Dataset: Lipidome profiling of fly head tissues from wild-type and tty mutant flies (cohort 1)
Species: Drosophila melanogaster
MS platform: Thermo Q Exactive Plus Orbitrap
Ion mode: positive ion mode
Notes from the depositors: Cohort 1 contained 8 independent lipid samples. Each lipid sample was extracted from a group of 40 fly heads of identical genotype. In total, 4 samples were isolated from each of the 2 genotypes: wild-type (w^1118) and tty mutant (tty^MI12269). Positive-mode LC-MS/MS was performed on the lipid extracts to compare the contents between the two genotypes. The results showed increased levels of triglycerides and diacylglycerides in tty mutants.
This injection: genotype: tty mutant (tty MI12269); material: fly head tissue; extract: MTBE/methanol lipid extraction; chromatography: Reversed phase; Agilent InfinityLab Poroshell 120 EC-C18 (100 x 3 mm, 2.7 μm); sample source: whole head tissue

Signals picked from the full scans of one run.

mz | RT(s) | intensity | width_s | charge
368.234 | 767 | 9.1e4 | 10 | -
866.553 | 767 | 8.4e4 | 7 | -
536.613 | 767 | 6.0e4 | 8 | -
833.572 | 767 | 3.3e5 | 15 | -
551.328 | 767 | 2.3e5 | 8 | -
528.462 | 767 | 2.2e5 | 12 | -
533.356 | 767 | 1.2e5 | 6 | 2
652.448 | 767 | 1.0e5 | 9 | -
566.523 | 767 | 9.6e4 | 8 | -
399.178 | 767 | 8.5e4 | 15 | -
658.441 | 767 | 8.4e4 | 9 | -
761.551 | 767 | 7.3e4 | 4 | -
569.359 | 767 | 7.0e4 | 5 | -
689.485 | 767 | 6.1e4 | 8 | -
563.916 | 767 | 5.5e4 | 11 | -
388.355 | 767 | 5.2e4 | 4 | -
800.542 | 768 | 2.4e5 | 21 | 1
676.510 | 768 | 2.0e5 | 10 | -
342.364 | 768 | 1.0e5 | 8 | -
339.362 | 768 | 6.3e4 | 7 | -
685.550 | 768 | 2.0e5 | 8 | -
892.981 | 768 | 1.2e5 | 7 | -
396.334 | 768 | 1.1e5 | 12 | -
715.501 | 769 | 2.1e5 | 10 | -
758.448 | 769 | 2.0e5 | 3 | 2
734.472 | 769 | 2.0e5 | 10 | 1
565.519 | 769 | 1.8e5 | 15 | -
777.575 | 769 | 1.2e5 | 6 | -
851.563 | 769 | 1.2e5 | 3 | -
771.514 | 769 | 1.2e5 | 5 | -
596.488 | 769 | 1.1e5 | 5 | -
490.462 | 769 | 1.1e5 | 9 | -
834.576 | 769 | 1.0e5 | 9 | -
740.437 | 769 | 9.7e4 | 8 | -
430.425 | 769 | 8.5e4 | 13 | -
411.431 | 769 | 6.6e4 | 5 | -
684.457 | 769 | 4.7e5 | 10 | 1
512.431 | 769 | 2.8e5 | 12 | 1
552.332 | 769 | 1.4e5 | 7 | -
524.431 | 769 | 1.3e5 | 13 | -
675.559 | 769 | 1.2e5 | 9 | -
529.466 | 769 | 9.4e4 | 12 | -
522.460 | 769 | 8.5e4 | 10 | -
843.578 | 769 | 6.3e4 | 8 | -
847.568 | 769 | 5.5e4 | 7 | -
885.546 | 770 | 4.7e5 | 10 | 1
845.572 | 770 | 3.9e5 | 14 | -
684.541 | 770 | 2.2e5 | 11 | -
737.934 | 770 | 1.3e5 | 5 | -
571.450 | 770 | 7.3e4 | 9 | -
467.400 | 770 | 6.8e4 | 6 | -
352.305 | 770 | 5.2e4 | 4 | -
828.574 | 770 | 5.0e5 | 11 | 1
765.511 | 770 | 2.8e5 | 18 | -
817.642 | 770 | 1.2e5 | 12 | -
601.496 | 770 | 7.2e4 | 4 | -
724.534 | 770 | 7.1e4 | 9 | -
742.030 | 771 | 2.2e5 | 8 | -
868.591 | 771 | 1.3e5 | 11 | -
861.594 | 771 | 8.9e4 | 5 | -
832.661 | 771 | 8.4e4 | 9 | -
591.947 | 771 | 8.1e4 | 8 | -
366.264 | 771 | 6.6e4 | 5 | -
494.493 | 771 | 5.7e4 | 4 | -
521.456 | 771 | 2.6e5 | 12 | -
883.599 | 771 | 2.4e5 | 9 | -
674.557 | 771 | 2.2e5 | 8 | -
735.581 | 771 | 1.1e5 | 6 | -
763.596 | 771 | 9.6e4 | 9 | -
700.404 | 771 | 8.7e4 | 5 | -
360.383 | 771 | 6.9e4 | 6 | -
354.285 | 771 | 6.5e4 | 3 | -
505.386 | 772 | 3.1e5 | 10 | -
508.472 | 772 | 2.4e5 | 11 | 1
636.640 | 772 | 1.2e5 | 9 | -
893.482 | 772 | 9.2e4 | 5 | -
887.553 | 772 | 8.9e4 | 5 | -
679.539 | 772 | 5.0e5 | 5 | -
811.954 | 772 | 4.2e5 | 10 | 2
846.575 | 772 | 1.4e5 | 5 | -
540.499 | 772 | 1.3e5 | 11 | -
416.446 | 772 | 1.1e5 | 14 | -
572.489 | 772 | 1.0e5 | 11 | -
618.629 | 772 | 8.1e4 | 7 | -
589.948 | 772 | 7.3e4 | 4 | -
368.264 | 772 | 7.1e4 | 6 | -
483.404 | 773 | 4.2e5 | 9 | 1
803.538 | 773 | 3.3e5 | 9 | 1
462.146 | 773 | 2.5e5 | 10 | 1
784.565 | 773 | 1.7e5 | 13 | -
668.618 | 773 | 1.5e5 | 10 | -
760.548 | 773 | 1.4e5 | 13 | -
718.916 | 773 | 1.3e5 | 5 | -
587.539 | 773 | 1.2e5 | 11 | -
622.504 | 773 | 1.1e5 | 8 | -
731.166 | 773 | 1.1e5 | 11 | 1
729.904 | 773 | 8.1e4 | 6 | -
514.483 | 773 | 7.7e4 | 8 | -
570.509 | 773 | 6.9e4 | 8 | -
393.291 | 773 | 5.1e4 | 4 | -
768.494 | 773 | 2.2e5 | 12 | -
812.959 | 773 | 2.2e5 | 12 | -
878.619 | 773 | 2.2e5 | 12 | 1
591.535 | 773 | 1.8e5 | 10 | -
649.518 | 773 | 1.4e5 | 10 | -
685.551 | 773 | 1.4e5 | 6 | -
830.580 | 773 | 1.0e5 | 8 | -
740.939 | 773 | 9.9e4 | 7 | -
307.248 | 773 | 9.5e4 | 27 | -
766.513 | 773 | 8.1e4 | 15 | -
386.399 | 774 | 2.0e5 | 11 | -
831.658 | 774 | 1.5e5 | 9 | -
444.441 | 774 | 1.2e5 | 17 | -
506.390 | 774 | 1.2e5 | 11 | -
535.455 | 774 | 7.3e4 | 4 | -
657.494 | 774 | 5.8e4 | 3 | -
412.415 | 775 | 1.6e5 | 16 | -
454.397 | 775 | 1.4e5 | 15 | -
758.949 | 775 | 1.3e5 | 7 | -
311.294 | 775 | 8.4e4 | 18 | -
398.399 | 775 | 8.2e4 | 37 | -
735.553 | 775 | 8.2e4 | 8 | -
323.331 | 775 | 7.9e4 | 4 | -
493.386 | 775 | 6.3e4 | 4 | -
377.378 | 775 | 6.2e4 | 6 | -
750.566 | 775 | 5.8e4 | 7 | -
502.483 | 775 | 5.4e4 | 4 | -
791.526 | 775 | 2.3e5 | 12 | -
528.499 | 775 | 2.0e5 | 7 | -
734.577 | 775 | 1.7e5 | 12 | -
521.434 | 775 | 1.1e5 | 8 | -
629.550 | 775 | 1.0e5 | 10 | -
454.389 | 775 | 7.6e4 | 7 | -
652.481 | 775 | 5.5e4 | 3 | -
792.575 | 776 | 4.6e5 | 12 | 1
430.462 | 776 | 3.7e5 | 11 | -
444.405 | 776 | 3.7e5 | 12 | 1
812.531 | 776 | 1.7e5 | 9 | -
775.596 | 776 | 1.6e5 | 12 | -
858.585 | 776 | 1.6e5 | 8 | -
699.504 | 776 | 1.1e5 | 11 | -
547.442 | 776 | 8.3e4 | 8 | -
445.120 | 776 | 7.7e4 | 7 | -
405.300 | 776 | 7.5e4 | 6 | -
378.323 | 776 | 7.3e4 | 9 | -
734.550 | 776 | 4.3e5 | 12 | -
453.394 | 776 | 3.3e5 | 13 | -
686.557 | 776 | 3.0e5 | 10 | 1
737.603 | 776 | 1.6e5 | 9 | -
471.404 | 776 | 1.3e5 | 8 | -
547.472 | 777 | 5.4e5 | 9 | 1
489.434 | 777 | 4.6e5 | 9 | 1
656.909 | 777 | 2.4e5 | 4 | -
428.381 | 777 | 2.1e5 | 6 | -
775.547 | 777 | 1.4e5 | 8 | -
803.560 | 777 | 1.2e5 | 10 | -
308.279 | 777 | 1.0e5 | 26 | -
621.974 | 777 | 9.7e4 | 7 | -
801.940 | 777 | 9.3e4 | 4 | -
387.402 | 777 | 5.2e4 | 4 | -
427.378 | 777 | 3.8e5 | 11 | -
906.606 | 777 | 1.8e5 | 12 | -
339.211 | 777 | 1.6e5 | 8 | -
420.268 | 777 | 1.6e5 | 11 | -
526.483 | 777 | 1.2e5 | 9 | -
393.409 | 777 | 6.2e4 | 5 | -
711.477 | 778 | 4.4e5 | 9 | -
627.362 | 778 | 2.1e5 | 9 | -
772.549 | 778 | 1.2e5 | 4 | -
447.915 | 778 | 6.0e4 | 5 | -
839.627 | 778 | 1.6e5 | 11 | -
547.458 | 778 | 1.4e5 | 14 | -
682.498 | 778 | 1.3e5 | 4 | -
589.947 | 778 | 5.6e4 | 3 | -
790.523 | 779 | 4.8e5 | 16 | -
552.635 | 779 | 4.2e5 | 11 | -
641.501 | 779 | 3.9e5 | 9 | -
719.586 | 779 | 2.1e5 | 8 | -
720.495 | 779 | 2.0e5 | 4 | -
762.508 | 779 | 1.6e5 | 5 | 1
431.465 | 779 | 1.2e5 | 13 | -
529.502 | 779 | 9.9e4 | 10 | -
403.232 | 779 | 6.4e4 | 15 | -
377.320 | 779 | 2.2e5 | 11 | -
789.611 | 779 | 2.0e5 | 11 | 1
825.611 | 779 | 1.2e5 | 8 | -
337.346 | 779 | 1.1e5 | 17 | -
598.474 | 779 | 9.4e4 | 6 | -
750.451 | 780 | 2.9e5 | 8 | 2
681.494 | 780 | 2.4e5 | 7 | -
862.625 | 780 | 2.3e5 | 12 | 1
657.410 | 780 | 2.2e5 | 6 | -
721.548 | 780 | 1.9e5 | 12 | -
628.365 | 780 | 1.3e5 | 12 | -
755.038 | 780 | 1.1e5 | 5 | -
761.567 | 780 | 1.0e5 | 6 | -
757.211 | 780 | 9.7e4 | 8 | -
907.610 | 780 | 9.6e4 | 7 | -
710.415 | 780 | 3.3e5 | 8 | 1
742.519 | 780 | 2.0e5 | 9 | -
